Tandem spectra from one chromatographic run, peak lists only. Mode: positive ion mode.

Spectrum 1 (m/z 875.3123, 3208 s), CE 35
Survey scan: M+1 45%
746.2923 100
728.4827 52
857.5092 43
566.3027 42
831.4752 33
437.2190 27
727.8077 24
617.2016 22
856.6744 22
800.3856 20
419.3134 20
565.6686 15
568.4318 12
548.4492 11
599.3900 10
745.5220 10
567.4225 10
813.6621 7
693.0031 7
702.5533 7
830.4633 7
671.3682 6
504.5026 6
438.4775 6
795.7036 5
564.3816 5
519.0523 5
684.4839 5

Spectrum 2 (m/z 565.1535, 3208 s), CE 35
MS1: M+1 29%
271.0728 100
433.1181 45
403.1849 5
547.3869 3

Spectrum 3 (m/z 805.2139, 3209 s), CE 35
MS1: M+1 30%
519.2722 100
271.0445 78
433.2107 11
557.3231 8
787.3511 4
475.2242 4
786.3713 4
719.1398 3
313.0447 2

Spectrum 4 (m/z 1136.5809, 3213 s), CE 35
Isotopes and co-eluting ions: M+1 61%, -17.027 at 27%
760.5795 100
1070.5820 77
869.9781 48
1050.4548 37
787.0599 30
857.4048 23
1117.4631 16
998.0164 13
1106.4835 10

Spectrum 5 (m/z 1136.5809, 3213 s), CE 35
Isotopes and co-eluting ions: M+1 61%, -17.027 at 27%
1122.7222 100
1107.5280 71
974.4579 53
1052.2388 43
825.0865 32
775.9941 24
660.4614 23
1108.4512 20
800.5270 20
866.9343 19
1109.5139 18
519.2968 7

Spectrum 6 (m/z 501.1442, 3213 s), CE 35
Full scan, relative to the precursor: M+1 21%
482.8960 100
320.7692 50
339.0957 35
163.0008 34
324.8723 21
457.3250 20
303.0493 16
426.7494 6
465.1842 4
492.3632 4
381.2229 4
436.0133 3
412.1185 3
329.1813 3
447.0026 3
415.4824 3
283.3071 3
255.0528 2
289.0879 2
284.9383 2
491.7077 2
288.2571 2
176.9424 2
436.7320 2
371.1825 2
145.0139 2
271.1065 2

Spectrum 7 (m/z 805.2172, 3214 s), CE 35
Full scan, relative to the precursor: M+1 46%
519.1951 100
271.1021 72
433.1165 7
557.2300 5
787.1880 3
475.2390 3
719.0953 2
786.3754 2

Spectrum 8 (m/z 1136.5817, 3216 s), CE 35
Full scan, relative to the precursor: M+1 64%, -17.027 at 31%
576.2777 100
1114.2456 81
761.7793 33
961.6057 27
798.3909 21
535.5049 13

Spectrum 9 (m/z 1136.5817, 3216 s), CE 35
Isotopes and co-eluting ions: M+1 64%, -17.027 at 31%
956.5724 100
973.2854 99
975.4945 88
1109.8978 79
944.8800 52
739.8912 46
774.9990 42
675.5494 42
531.2850 41
727.1976 40
1111.7802 36
810.5020 32
319.0845 20
756.3138 11

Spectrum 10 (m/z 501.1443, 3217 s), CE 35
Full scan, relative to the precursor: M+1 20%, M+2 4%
482.9751 100
320.7753 92
339.0885 67
162.8865 50
324.9236 45
482.3297 30
303.0102 24
457.3264 13
446.8429 12
465.1847 10
284.8629 7
144.8461 5
319.7733 4
464.4024 4
159.0109 3
455.2916 3
271.1443 3
288.7321 3
492.3730 2
295.1710 2

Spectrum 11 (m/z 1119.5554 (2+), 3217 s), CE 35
1081.5491 100
954.5466 90
1504.7240 61
971.2491 52
867.2450 48
1101.5946 36
1087.0654 32
448.2875 28
1150.7155 23
978.0847 20

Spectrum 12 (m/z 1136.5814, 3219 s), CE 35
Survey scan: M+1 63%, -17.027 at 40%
1099.9275 100
643.6530 25
972.7656 21
783.0066 14
801.5634 12
812.5779 8

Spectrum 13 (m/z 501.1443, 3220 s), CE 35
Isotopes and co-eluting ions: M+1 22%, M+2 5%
482.9699 100
320.8605 80
339.0602 51
163.0071 40
324.8521 35
302.9409 28
482.3232 16
284.8903 6
464.8542 6
446.7162 6
319.7831 6
457.3611 4
447.3557 4
271.0106 3
158.9564 3
144.9151 3
337.0150 2

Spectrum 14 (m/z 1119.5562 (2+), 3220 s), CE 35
1101.7295 100
628.7676 77

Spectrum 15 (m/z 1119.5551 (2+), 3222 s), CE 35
1102.2448 100
1069.3989 63
1059.5172 56
889.2020 55
983.3127 51

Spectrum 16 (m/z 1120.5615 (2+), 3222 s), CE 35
1071.6432 100
1476.3774 47
717.4647 22
989.2444 22
1035.6683 17
767.5251 17
1080.3484 8
613.3412 6
700.1149 6
873.4957 6
973.6364 6

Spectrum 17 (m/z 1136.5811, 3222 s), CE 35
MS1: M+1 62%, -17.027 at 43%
987.8110 100
1078.6836 84
1076.8488 76
1121.4521 74
917.8699 49
707.5737 33
1120.6707 22

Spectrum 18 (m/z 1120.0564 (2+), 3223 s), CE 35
592.2327 100
844.2273 74
971.4436 41
881.6406 17
1058.1958 15

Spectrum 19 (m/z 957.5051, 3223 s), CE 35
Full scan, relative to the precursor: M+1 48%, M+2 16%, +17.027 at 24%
892.6030 100
811.3436 94
729.2772 93
795.4843 82
939.9155 81
413.0358 63
829.7168 62
611.5908 62
940.8968 60
631.5527 58
668.3891 54
784.5972 53
909.6653 49
891.9979 47
898.1911 44
883.5223 38
922.2625 38
853.3124 37
399.1677 36
922.8697 34
736.3082 29
502.2274 28
577.5768 25
451.0212 24
816.5378 23
616.5073 22
828.3030 22
630.4645 17

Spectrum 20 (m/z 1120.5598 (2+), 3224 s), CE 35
1089.3013 100
1090.8657 99
840.3173 60
1048.7068 53
806.6253 41
1074.7190 36
747.3911 22
796.6343 22
987.7273 20
958.5945 17

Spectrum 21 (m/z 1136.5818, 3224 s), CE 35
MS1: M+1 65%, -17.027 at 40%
1087.5417 100
578.3286 54
760.5557 26
947.3907 22
715.5030 18
1009.8054 17
633.3902 11
1008.3636 10
973.5396 8

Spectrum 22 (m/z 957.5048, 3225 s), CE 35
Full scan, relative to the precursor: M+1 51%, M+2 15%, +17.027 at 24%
940.4731 100
829.3217 82
877.0240 57
922.6359 40
793.3619 35
386.2241 33
823.8423 32
508.5904 31
443.4901 31
914.7639 30
811.4918 23
320.8311 23
877.6946 22
504.9062 22
881.0175 19
368.3441 16
797.4357 16
883.3672 15
887.6143 13
795.5912 11
491.5173 10
394.4085 9
472.0969 6
913.5130 4

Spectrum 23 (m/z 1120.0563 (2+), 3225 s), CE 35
1044.5869 100
652.6752 47
841.4181 36
770.5539 36
656.1884 36

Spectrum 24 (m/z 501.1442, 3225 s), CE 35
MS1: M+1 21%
484.1961 100
483.3694 73
320.9576 46
340.1494 41
457.4516 32
162.9643 29
338.7122 28
492.5970 20
437.4211 18
326.1398 16
332.0485 14
458.2882 14
428.7323 13
466.5205 13
322.1384 13
464.8362 12
324.3247 12
303.3198 9
444.0960 8
368.9963 8
270.1475 8
441.4476 7
304.1186 7
478.2265 7
474.4212 6
438.4387 6
452.3926 6
479.3742 6

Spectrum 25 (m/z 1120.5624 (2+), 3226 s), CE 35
1102.5676 100
1474.5846 84
958.7222 62
957.5835 46
789.2490 45
790.3795 30
944.7651 27

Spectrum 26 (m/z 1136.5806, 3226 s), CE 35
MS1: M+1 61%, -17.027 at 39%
1005.7197 100
1033.9131 99
578.5485 78
1120.1243 77
654.3447 41
595.2715 34
976.2474 31
847.6659 27
912.7212 25
765.5217 23
796.3772 23
925.8229 22
1009.2112 14

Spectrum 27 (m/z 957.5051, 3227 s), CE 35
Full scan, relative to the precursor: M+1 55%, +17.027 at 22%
914.6755 100
908.7817 88
909.5206 81
940.4644 78
811.3547 75
905.0287 70
833.2964 57
911.1223 55
776.2680 52
648.9302 50
883.2201 31
632.5695 28
719.5702 23
855.3004 23
377.2117 20
930.0665 17
842.3646 17
795.8386 13
677.4589 13
926.1344 13
796.7447 11
492.1696 8
754.3469 7

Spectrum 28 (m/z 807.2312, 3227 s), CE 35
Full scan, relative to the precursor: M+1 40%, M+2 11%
519.1866 100
271.1093 89
433.2033 11
559.3422 9
520.2075 4
501.1920 3
475.1757 3
789.3223 3
721.2172 2

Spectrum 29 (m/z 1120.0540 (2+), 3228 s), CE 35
1088.9751 100
1101.9399 32
1011.4313 17
990.2517 14
649.3626 13
957.1772 5

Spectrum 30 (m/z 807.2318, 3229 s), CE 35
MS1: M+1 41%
519.1851 100
271.1025 88
433.1210 9
559.3674 7
475.2296 4
721.1784 3
789.3897 3
501.2141 2

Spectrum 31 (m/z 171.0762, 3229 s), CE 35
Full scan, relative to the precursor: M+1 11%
130.0147 100
126.0807 46
89.0337 41
153.0844 36
154.0814 18
143.1212 16
125.0017 10
108.9589 8
129.0320 7
112.9319 5
71.9958 4
135.1330 4
110.9203 3
84.0904 3
73.0077 2

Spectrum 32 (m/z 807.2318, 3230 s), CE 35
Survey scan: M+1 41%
519.1935 100
271.1053 74
520.2750 11
433.1060 9
272.1674 6
559.2526 6
475.2655 4
789.3265 3
501.1750 2

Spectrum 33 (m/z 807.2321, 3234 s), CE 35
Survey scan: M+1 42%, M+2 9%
519.1592 100
271.0754 86
433.1755 9
559.2689 7
789.3117 4
520.2516 3
475.3124 3
501.2834 3
721.1880 2
313.2121 2

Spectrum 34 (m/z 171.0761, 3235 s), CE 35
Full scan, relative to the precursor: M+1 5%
130.0228 100
126.0737 78
89.0058 62
152.9940 57
154.0645 26
143.0966 25
129.1378 24
125.0049 16
72.0708 8
109.1085 6
110.9979 5
112.8481 5
127.1362 5
135.0332 4
84.0074 4
156.1288 3
114.0196 2

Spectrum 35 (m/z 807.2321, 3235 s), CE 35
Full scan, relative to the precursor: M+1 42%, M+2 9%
519.1981 100
271.1215 73
520.1739 16
272.1323 8
559.3273 6
433.1608 6
475.1956 4
501.1747 3
721.2236 3
789.1888 2

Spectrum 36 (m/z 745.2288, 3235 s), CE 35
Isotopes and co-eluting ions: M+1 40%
271.0735 100
433.1784 21
726.3544 17
586.4997 15
583.3474 12
727.4182 9
597.2960 6
565.3306 4
598.3952 4
313.1636 3
615.3593 3

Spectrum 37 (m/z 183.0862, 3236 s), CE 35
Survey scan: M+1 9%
164.9902 100
147.0544 62
129.0215 12
69.0052 4
141.8734 4
111.0366 4
98.9251 3

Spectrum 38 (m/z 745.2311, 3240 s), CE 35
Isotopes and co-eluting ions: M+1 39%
271.0873 100
433.2039 23
583.3331 13
726.3564 10
586.3907 8
727.2509 8
597.2416 5
565.2580 4

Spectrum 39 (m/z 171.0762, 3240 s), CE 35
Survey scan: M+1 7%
129.9635 100
153.0410 49
88.9938 44
126.0642 39
143.0361 23
154.0768 15
109.0402 11
125.1252 9
113.0151 8
71.9283 6
135.0483 5
138.9645 3
155.9392 2
111.1512 2

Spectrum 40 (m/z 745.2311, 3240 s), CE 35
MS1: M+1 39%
271.0855 100
272.0543 29
433.1696 18
583.2955 11
434.0739 7
584.2613 7
728.4028 6
727.3439 6
565.2858 3
313.0353 3
415.2566 2

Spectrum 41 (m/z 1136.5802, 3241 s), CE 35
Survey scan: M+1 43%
1115.0372 100
1118.2433 65
1122.4288 60
758.3334 43
939.3837 38
1118.9338 35
675.8729 33
898.2188 26
877.8766 23
1105.6996 18
397.1747 17
1061.7100 16
767.0042 12
889.1007 7

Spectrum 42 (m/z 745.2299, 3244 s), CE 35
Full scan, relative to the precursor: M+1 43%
271.0928 100
433.1772 23
726.3036 12
583.3165 12
586.4681 8
727.4048 7
597.3412 6
598.4883 3
565.2576 3
313.1303 3

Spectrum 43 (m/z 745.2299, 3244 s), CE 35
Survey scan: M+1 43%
271.0880 100
433.1732 23
272.1467 18
583.3240 11
727.3016 9
434.1448 6
584.2576 4
728.2625 4
565.2593 2

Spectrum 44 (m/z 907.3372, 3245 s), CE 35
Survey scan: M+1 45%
598.3634 100
863.3334 69
778.3331 54
760.4140 36
597.6161 32
889.4503 30
875.5080 28
845.4215 28
469.3302 27
888.4174 23
599.2938 17
566.3300 16
862.3770 16
734.3023 15
437.3247 15
327.1332 15
600.1851 12
846.3377 10
777.2346 9
831.5834 9
728.4201 9
429.2684 8
745.6140 8
536.3864 7
523.3907 7
813.4503 7
631.3101 6
744.5236 6

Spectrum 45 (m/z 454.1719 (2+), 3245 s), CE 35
438.2774 100
380.7696 65
310.1665 55
765.2629 39
437.3261 36
389.7091 28
416.8404 27
598.3465 24
373.6890 21
379.7901 14
566.4152 13
436.3448 12
416.0320 12
445.4417 11
364.7391 9
435.4572 9
432.3944 9
388.6786 8
763.3652 7
308.1428 7
469.3836 6
429.2004 6
181.0954 5
636.2626 5
444.5887 5
600.3426 5
338.0635 5
438.8834 5

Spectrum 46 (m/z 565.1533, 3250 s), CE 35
271.0683 100
433.1111 45
548.5025 8
505.4946 5
547.3641 4
403.1481 3

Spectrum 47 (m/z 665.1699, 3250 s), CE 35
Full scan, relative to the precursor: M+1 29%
285.0941 100
533.2859 44
579.2470 8
447.2623 5
489.2520 4
647.2861 4
242.1903 3
646.5175 3
485.4855 2
270.1600 2

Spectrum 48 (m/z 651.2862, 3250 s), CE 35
271.1733 100
519.2292 66
433.1412 6
565.1545 6
403.3029 3
475.1693 3

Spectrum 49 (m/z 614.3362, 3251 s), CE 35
595.4953 100
596.4820 47
549.7565 27
604.5164 17
600.2176 17
459.2258 14
597.3951 14
582.2817 13
605.3101 13
610.4039 12
420.4891 11
520.3850 10
442.2811 10
569.2011 9
541.2900 9
467.6681 9
287.2103 9
441.2428 8
405.3849 8
496.3895 8
309.2131 8
526.1772 7
467.0414 7
460.2811 7
567.4184 7
510.0815 7
598.1819 7
432.2275 7

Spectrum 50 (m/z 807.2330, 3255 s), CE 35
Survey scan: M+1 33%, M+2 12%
271.0753 100
519.1255 100
788.3645 53
645.3687 20
559.2736 19
774.3201 17
789.4610 10
627.3693 7
770.3551 7
313.1503 4
775.4377 4
756.4022 4
646.3517 4
433.1290 3
541.2368 3
771.3890 3
520.2018 3
465.2177 3
738.4537 3
367.2744 2
663.4125 2

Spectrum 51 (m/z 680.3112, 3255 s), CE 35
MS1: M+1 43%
500.3866 100
498.3045 67
663.4658 37
369.2814 33
318.3867 26
456.5272 23
636.4157 21
662.5952 13
329.2351 12
483.2787 11
437.2542 9
551.2931 8
536.4905 7
569.3952 7
552.5023 6
652.4863 6
605.3923 6
534.4664 6
317.7166 5
345.2710 5
371.3782 5
592.6019 4
623.5595 4
327.3933 4
272.2705 4
577.5439 4
199.0204 4
439.4589 3

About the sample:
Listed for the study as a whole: Petroselinum crispum, blank sample
Instrument: LTQ-FT (Thermo Fisher Scientific)
Sample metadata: tissue: root; cultivar: Paramount; organism: Petroselinum crispum
Project: LC-MS analysis of parsley
